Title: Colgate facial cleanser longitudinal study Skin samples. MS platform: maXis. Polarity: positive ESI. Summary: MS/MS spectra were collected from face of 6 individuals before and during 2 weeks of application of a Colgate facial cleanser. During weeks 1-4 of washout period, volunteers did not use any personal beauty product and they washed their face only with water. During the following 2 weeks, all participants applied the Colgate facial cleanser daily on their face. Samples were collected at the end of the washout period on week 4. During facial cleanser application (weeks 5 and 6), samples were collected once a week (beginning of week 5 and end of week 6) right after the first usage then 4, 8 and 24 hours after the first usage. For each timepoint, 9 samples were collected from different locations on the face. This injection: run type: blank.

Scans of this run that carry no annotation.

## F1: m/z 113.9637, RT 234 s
86.061   15
90.943   52
90.998   49
91.925   31
107.936   13
113.962   100

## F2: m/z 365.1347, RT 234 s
117.091   14
139.002   11
197.992   20
243.097   10
247.145   15
249.041   11
274.876   9
305.235   9
314.865   12
318.157   10
319.158   8
325.168   11
341.186   9
347.318   9
359.012   11
363.134   9
363.281   11
365.136   100

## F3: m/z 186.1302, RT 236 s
79.023   16
127.099   7
142.962   11
161.931   9
161.968   16
163.113   100
164.113   9
166.983   12
181.126   59
186.131   85

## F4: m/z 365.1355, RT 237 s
190.095   3
202.981   9
207.007   5
241.129   12
266.935   13
279.143   5
286.863   7
289.126   9
294.883   8
295.885   9
301.161   10
305.086   9
323.094   7
336.885   9
340.889   7
346.060   5
363.172   5
365.136   100

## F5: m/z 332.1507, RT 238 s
91.053   19
149.059   100
150.060   13
177.055   12
219.065   9
223.118   12
224.119   5
237.075   5
250.967   7
289.125   13
293.135   16

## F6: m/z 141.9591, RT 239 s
98.058   27
98.987   5
101.891   19
114.091   23
131.973   100
141.958   18

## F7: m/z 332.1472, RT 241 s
80.948   20
97.101   5
105.034   33
105.068   17
149.059   100
150.061   17
154.997   12
169.962   13
177.035   28
206.991   14
253.884   6
283.093   30
284.853   17
287.158   15
291.031   23
307.154   9

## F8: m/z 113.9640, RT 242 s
90.945   18
103.009   29
113.963   100

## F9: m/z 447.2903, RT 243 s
143.113   3
209.033   13
248.990   9
265.168   10
291.985   8
352.218   7
354.950   3
359.149   6
371.241   8
381.183   8
411.031   13
423.919   8
447.290   100

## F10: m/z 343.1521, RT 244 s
144.989   18
163.076   100
197.045   9
271.302   7
280.985   6
296.971   19
298.050   21
326.014   13
327.297   21
330.875   12
341.278   25

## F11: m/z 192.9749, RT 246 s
100.942   14
105.964   18
106.965   13
107.959   20
108.962   15
133.057   5
149.948   22
151.952   61
169.962   100
170.961   38
171.964   44
175.033   14
184.020   16

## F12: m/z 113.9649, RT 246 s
87.068   6
90.948   36
113.964   100

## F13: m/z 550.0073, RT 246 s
115.958   79
133.969   100
180.961   35
226.921   35
229.928   28
235.080   30
275.900   28
319.926   29
327.163   27
371.189   28
393.305   38
398.953   30
454.962   31
527.005   28
527.986   27
530.977   29
539.482   29
548.029   34

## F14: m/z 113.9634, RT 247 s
90.953   47
98.943   42
108.957   39
113.964   100

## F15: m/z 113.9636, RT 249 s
90.997   36
92.004   29
113.963   100

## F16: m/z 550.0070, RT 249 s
95.009   61
113.961   62
115.954   51
133.971   89
151.967   44
165.947   55
227.932   62
256.963   44
271.930   45
312.945   45
320.917   44
337.101   45
353.199   69
431.944   82
453.947   45
465.971   51
495.964   68
545.947   100

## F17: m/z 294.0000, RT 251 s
91.053   20
115.959   14
138.063   24
191.081   20
205.971   11
206.983   6
208.983   25
224.987   26
229.967   10
233.136   25
235.087   15
250.967   24
252.976   100
254.070   14
269.976   11
270.987   33
289.039   24

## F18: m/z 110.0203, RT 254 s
95.514   16
98.013   8
98.513   100
99.518   14

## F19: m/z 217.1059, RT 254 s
99.995   19
112.964   22
113.959   6
117.066   32
125.102   30
139.966   29
188.925   24
217.102   100

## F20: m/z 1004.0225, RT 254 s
224.057   13
251.046   11
274.829   7
325.829   11
438.951   7
440.861   15
545.926   9
579.218   7
675.970   14
693.140   8
727.970   8
787.284   7
943.991   100
944.991   18
946.016   11
985.955   6
986.961   13
1001.934   19

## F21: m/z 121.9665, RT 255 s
99.531   12
103.956   25
121.966   100

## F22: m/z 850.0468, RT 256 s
173.990   4
246.912   4
246.931   7
266.011   5
299.927   8
319.947   7
337.951   6
339.936   5
439.992   8
500.995   5
543.949   10
675.990   10
697.004   5
807.811   4
808.000   100
809.002   17
809.060   6
850.048   52

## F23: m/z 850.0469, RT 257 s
164.962   6
234.963   5
243.941   6
299.926   5
319.945   5
320.916   5
431.950   5
460.989   5
473.950   5
543.952   5
563.978   5
564.970   6
635.972   6
675.975   21
676.020   7
807.998   100
809.020   11
850.047   41

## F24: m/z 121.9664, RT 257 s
103.954   18
105.752   2
121.965   100

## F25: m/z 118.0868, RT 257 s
98.951   5
118.086   100

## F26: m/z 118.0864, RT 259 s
100.895   9
108.950   23
118.086   100

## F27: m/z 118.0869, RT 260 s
89.932   12
108.534   5
118.085   100

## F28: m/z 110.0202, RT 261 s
98.111   35
99.013   100
99.979   54
100.936   58

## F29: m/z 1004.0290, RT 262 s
249.146   7
337.118   12
364.988   8
379.026   8
516.674   4
700.925   5
716.881   6
764.939   9
882.898   5
907.892   8
920.921   9
937.711   6
943.994   100
944.999   17
946.004   7
983.941   10
1000.950   15
1001.940   15

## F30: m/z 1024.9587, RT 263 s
173.081   31
178.042   17
329.851   41
474.840   22
481.192   18
551.984   25
631.911   19
750.981   19
788.002   18
813.861   17
863.004   21
923.922   27
983.934   26
983.976   23
1001.932   63
1002.938   29
1003.927   20
1024.967   100
